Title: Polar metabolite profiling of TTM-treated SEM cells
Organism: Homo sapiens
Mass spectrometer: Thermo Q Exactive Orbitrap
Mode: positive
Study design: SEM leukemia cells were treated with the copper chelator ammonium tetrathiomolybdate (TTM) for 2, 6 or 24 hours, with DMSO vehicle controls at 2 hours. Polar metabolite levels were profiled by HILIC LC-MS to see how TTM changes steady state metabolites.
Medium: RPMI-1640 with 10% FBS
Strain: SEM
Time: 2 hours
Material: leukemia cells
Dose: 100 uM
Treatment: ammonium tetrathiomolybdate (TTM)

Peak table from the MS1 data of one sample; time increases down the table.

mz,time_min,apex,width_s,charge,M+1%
222.077,4.91,1.9e5,10,-,-
116.144,4.91,1.9e5,91,-,-
309.128,4.91,1.8e5,6,-,-
265.083,4.91,1.6e5,18,-,-
223.108,4.91,1.5e5,14,-,-
173.083,4.93,9.3e5,15,-,-
172.097,4.93,9.2e5,9,-,-
199.108,4.93,8.7e5,38,-,-
209.093,4.93,7.3e5,32,-,-
180.066,4.93,6.7e5,13,-,-
256.083,4.93,6.4e5,38,-,-
345.088,4.93,4.7e5,14,-,-
173.081,4.93,3.6e5,14,-,-
166.050,4.93,2.9e5,15,-,-
266.066,4.93,2.8e5,11,-,-
350.109,4.93,2.5e5,15,-,-
313.104,4.93,2.4e5,21,-,-
296.077,4.93,1.7e5,34,-,-
152.035,4.93,1.6e5,18,-,-
282.098,4.93,1.6e5,13,-,-
305.087,4.93,1.5e5,9,-,-
303.072,4.93,1.5e5,10,-,-
335.007,4.93,1.4e5,9,-,-
193.062,4.93,1.3e5,6,-,-
270.110,4.93,1.1e5,13,-,-
245.078,4.93,1.1e5,6,-,-
170.045,4.95,6.3e5,61,-,-
212.104,4.95,3.8e5,75,-,-
273.061,4.95,3.6e5,14,-,-
260.077,4.95,3.5e5,43,-,-
297.109,4.95,3.3e5,20,-,-
168.012,4.95,2.5e5,18,-,-
333.130,4.95,1.9e5,7,-,-
315.072,4.95,1.9e5,9,-,-
288.072,4.95,1.6e5,13,-,-
228.099,4.95,1.4e5,8,-,-
242.067,4.97,5.8e5,22,-,-
268.082,4.97,4.1e5,36,-,-
314.088,4.97,3.3e5,51,-,-
492.987,4.97,2.9e5,43,-,-
358.143,4.97,2.5e5,10,-,-
215.075,4.97,2.5e5,38,-,-
226.119,4.97,2.2e5,34,-,-
320.098,4.97,2.2e5,39,-,-
256.130,4.97,1.7e5,46,-,-
317.087,4.97,1.6e5,8,-,-
278.088,4.97,1.3e5,10,-,-
320.135,4.97,1.2e5,7,-,-
337.032,4.99,9.7e5,24,-,-
213.124,4.99,3.8e5,17,-,-
364.991,4.99,3.1e5,14,-,-
211.072,4.99,3.1e5,20,-,-
301.121,4.99,2.4e5,14,-,-
126.079,4.99,2.3e5,18,-,-
240.098,4.99,2.3e5,25,-,-
271.039,4.99,2.3e5,15,-,-
254.114,4.99,1.7e5,15,-,-
199.089,4.99,1.7e5,22,-,-
246.171,4.99,1.5e5,9,-,-
340.104,4.99,1.3e5,10,-,-
330.119,5.01,2.9e5,21,-,-
85.029,5.01,2.8e5,41,-,-
330.083,5.01,2.0e5,38,-,-
311.088,5.01,1.9e5,13,-,-
136.022,5.01,1.4e5,14,-,-
351.011,5.01,1.3e5,9,-,-
108.069,5.03,6.9e5,18,-,-
245.066,5.03,5.9e5,16,-,-
329.116,5.03,5.7e5,9,-,-
325.104,5.03,3.3e5,15,-,-
287.088,5.03,3.0e5,22,-,-
298.093,5.03,2.9e5,40,-,-
185.057,5.03,2.8e5,20,-,-
326.088,5.03,1.9e5,49,-,-
181.061,5.03,1.9e5,13,-,-
223.072,5.03,1.6e5,40,-,-
343.114,5.03,1.5e5,17,-,-
367.006,5.03,1.5e5,29,-,-
269.078,5.03,1.5e5,13,-,-
271.129,5.03,1.5e5,18,-,-
570.459,5.03,1.3e5,7,-,-
160.061,5.05,6.8e5,39,-,-
196.061,5.05,6.7e5,18,-,-
154.098,5.05,6.4e5,45,-,-
173.103,5.05,4.2e5,17,-,-
319.021,5.05,3.1e5,17,-,-
362.109,5.05,2.4e5,20,-,-
357.111,5.05,2.2e5,10,-,-
251.070,5.05,1.9e5,18,-,-
248.077,5.05,1.8e5,20,-,-
338.035,5.05,1.8e5,15,-,-
128.071,5.05,1.7e5,52,-,-
249.088,5.05,1.7e5,13,-,-
366.076,5.05,1.6e5,31,-,-
336.024,5.07,6.7e5,15,-,-
234.145,5.07,6.0e5,18,-,-
103.039,5.07,5.5e5,25,-,-
252.087,5.07,4.3e5,25,-,-
344.098,5.07,4.2e5,41,-,-
288.083,5.07,4.1e5,16,-,-
